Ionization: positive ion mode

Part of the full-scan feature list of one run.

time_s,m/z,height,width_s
1062,663.457,2.9e1,5
1062,570.595,2.8e1,5
1062,498.493,2.3e1,9
1062,530.470,1.3e1,5
1062,616.569,4.2e1,13
1062,664.665,4.1e1,7
1062,217.105,3.0e1,13
1062,628.581,2.8e1,7
1062,366.318,2.2e1,6
1062,135.005,1.5e1,7
1063,630.581,4.3e1,3
1063,522.489,3.4e1,8
1063,510.501,3.3e1,7
1063,546.495,3.0e1,19
1063,584.604,2.5e1,4
1063,535.489,2.3e1,3
1063,664.449,2.1e1,5
1063,709.492,2.1e1,3
1063,528.557,1.3e1,7
1063,660.633,5.1e1,18
1063,676.661,4.0e1,3
1063,631.586,2.8e1,3
1063,692.693,2.6e1,4
1063,494.458,2.0e1,7
1064,273.171,2.6e1,4
1064,520.487,2.6e1,6
1064,586.513,2.6e1,9
1064,532.476,2.3e1,5
1064,717.540,1.8e1,7
1064,493.446,1.5e1,6
1064,619.602,3.5e1,6
1064,380.340,1.9e1,5
1064,528.424,1.9e1,5
1064,619.448,1.5e1,4
1064,495.467,1.4e1,4
1064,541.567,1.3e1,4
1065,618.585,5.3e1,4
1065,624.631,4.8e1,18
1065,562.528,4.8e1,4
1065,719.549,3.1e1,5
1065,607.598,2.7e1,4
1065,705.693,2.1e1,5
1065,961.594,1.5e1,6
1065,624.645,4.6e1,4
1065,524.511,4.4e1,7
1065,559.491,2.6e1,9
1065,726.682,2.2e1,5
1065,694.704,2.2e1,5
1065,691.680,2.0e1,5
1065,584.492,1.8e1,5
1066,632.604,5.1e1,9
1066,691.650,1.6e1,5
1067,568.578,5.2e1,11
1067,590.567,5.1e1,3
1067,536.511,4.1e1,7
1067,663.645,3.1e1,6
1067,561.514,2.8e1,6
1067,496.473,2.6e1,3
1067,589.535,2.3e1,5
1067,665.439,1.6e1,5
1067,687.647,1.6e1,3
1067,527.546,1.5e1,4
1067,630.591,3.9e1,4
1068,145.990,4.0e1,5
1068,558.494,2.2e1,6
1069,482.827,4.7e1,3
1069,668.642,2.8e1,6
1070,108.963,2.6e1,8
1071,425.757,3.6e1,4
1071,475.722,3.5e1,3
1071,130.008,2.7e1,8
1071,159.967,4.4e1,3
1071,341.804,4.3e1,5
1072,169.981,5.0e1,4
1072,534.622,1.6e1,5
1072,215.887,1.9e1,2
1073,370.829,5.0e1,4
1073,458.734,2.4e1,5
1074,133.931,3.9e1,3
1074,166.991,1.3e1,3
1074,710.546,7.3e0,4
1074,122.961,7.1e0,4
1075,125.964,2.4e1,5
1075,376.792,1.1e1,6
1076,137.984,3.6e1,5
1076,124.959,1.5e1,6
1076,259.891,4.9e1,10
1076,110.519,3.3e1,9
1076,117.938,2.8e1,10
1076,146.971,1.8e1,5
1076,109.019,1.5e1,9
1077,262.861,3.9e1,4
1077,163.992,2.8e1,7
1077,178.989,9.1e0,4
1077,148.972,8.1e0,4
1077,494.816,3.4e1,4
1078,127.457,1.2e1,5
1078,566.732,1.1e1,5
1078,304.891,4.9e1,15
1078,451.774,1.9e1,4
